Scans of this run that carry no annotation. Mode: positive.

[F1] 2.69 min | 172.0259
# m/z intensità
46.905 789
92.915 367
111.004 339
112.059 349
116.954 1000
118.949 358
120.968 339
125.107 193
125.993 303
133.166 55
134.971 862
136.964 330
138.978 367

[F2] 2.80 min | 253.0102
# m/z intensità
101.012 323
109.094 459
120.044 308
132.980 293
136.983 165
147.966 241
161.090 308
165.933 211
183.152 158
183.967 263
184.948 241
198.968 1000
200.970 188
216.979 519
217.981 233
218.749 38
221.008 316
234.995 564
237.008 271
237.799 45
240.999 353
249.986 323

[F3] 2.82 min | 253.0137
# m/z intensità
75.045 327
136.962 345
138.963 354
138.997 372
139.036 354
140.941 327
157.006 363
165.915 389
168.954 310
175.991 319
177.951 319
187.145 177
196.947 319
198.971 823
199.975 80
200.959 487
207.220 319
214.997 327
216.973 1000
225.991 257
232.959 416
232.998 389
234.913 310
234.997 593
236.994 336
248.027 301

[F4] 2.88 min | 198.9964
# m/z intensità
100.974 294
113.027 190
116.954 294
117.005 389
120.982 317
122.970 286
134.967 286
138.000 310
138.977 484
138.996 365
139.976 341
140.988 135
156.014 238
156.994 238
159.006 595
169.006 103
175.007 1000
176.007 452
193.028 278
195.033 254

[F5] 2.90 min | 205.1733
# m/z intensità
46.026 539
104.981 865
120.976 827
122.995 654
131.111 481
134.966 769
138.998 711
141.102 769
148.980 173
149.946 808
157.006 750
161.990 808
176.972 539
177.014 692
185.078 1000

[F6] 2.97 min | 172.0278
# m/z intensità
108.946 347
112.936 274
115.025 282
116.954 564
117.957 250
120.979 395
134.966 1000
135.971 339
136.966 298
138.979 709
139.066 274
144.108 234
152.987 355

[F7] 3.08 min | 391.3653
# m/z intensità
122.973 188
146.053 203
149.053 1000
199.045 173
217.194 45
240.956 316
250.976 211
284.895 128
305.845 38
306.991 428
310.317 451
317.912 135
332.931 361
341.318 271
344.048 38
389.339 241

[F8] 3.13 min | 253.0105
# m/z intensità
102.013 319
103.081 269
104.924 225
133.934 269
134.003 269
135.901 213
148.856 62
148.983 275
149.934 200
158.957 231
160.928 131
175.018 244
178.945 200
180.964 312
195.047 275
198.969 656
200.969 238
216.985 256
217.978 206
218.978 200
230.124 250
234.994 1000
253.008 431

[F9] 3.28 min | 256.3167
# m/z intensità
114.971 562
128.977 448
135.035 521
145.042 365
151.109 438
161.983 448
163.031 479
164.958 542
168.957 271
178.958 417
185.951 417
198.961 323
198.980 333
199.990 385
200.965 688
203.953 427
213.959 542
216.977 1000
217.975 615
219.963 135
235.998 281
236.994 396
237.015 417

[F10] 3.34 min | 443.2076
# m/z intensità
136.092 282
147.923 97
148.810 137
152.086 1000
153.092 56
169.048 379
178.910 40
244.855 48
271.041 331
327.977 306
333.072 452
334.352 274
335.223 339
350.905 266
359.793 331
372.814 250
377.970 194
380.199 395
384.300 314
386.156 258
387.930 363
392.940 363
400.899 371
406.936 274
410.945 347
414.978 436
441.380 202
441.693 177

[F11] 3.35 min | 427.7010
# m/z intensità
96.049 172
112.073 364
116.092 160
136.090 1000
141.111 112
152.089 148
192.125 156
209.098 140
216.133 136
218.134 148
250.966 132
254.221 124
278.952 168
282.254 164
290.028 136
296.172 128
313.191 244
313.928 176
317.291 156
326.742 148
332.148 152
337.939 164
365.083 120
370.454 156
373.136 120
376.976 160
384.921 172
404.234 164

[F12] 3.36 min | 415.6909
# m/z intensità
98.081 317
112.075 325
129.129 333
135.081 358
136.090 1000
142.134 415
152.087 593
153.090 553
182.130 463
186.092 366
216.135 927
227.063 382
244.204 374
256.148 301
296.152 374
302.201 285
325.717 342
336.883 268
341.277 276
342.289 350
346.074 293
355.724 423
360.035 471
364.243 342
368.965 358
369.432 398
370.052 309
370.106 293

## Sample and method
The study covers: Acropora, Porites
MS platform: maXis
Study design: Coral holobionts on remote reef islands were sampled along transects across the interface with competing algae or other corals. Samples A to E run from coral, through the interaction zone, into the competitor. The study tests how self versus non-self interactions change the coral metabolome.
Run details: method: maXis qTOF positive mode; setting: Vostok island; material: coral or algae tissue disc; extract: 70% methanol; transect sample: D
Dataset: Southern Line Islands Coral Interactions metabolome
Repository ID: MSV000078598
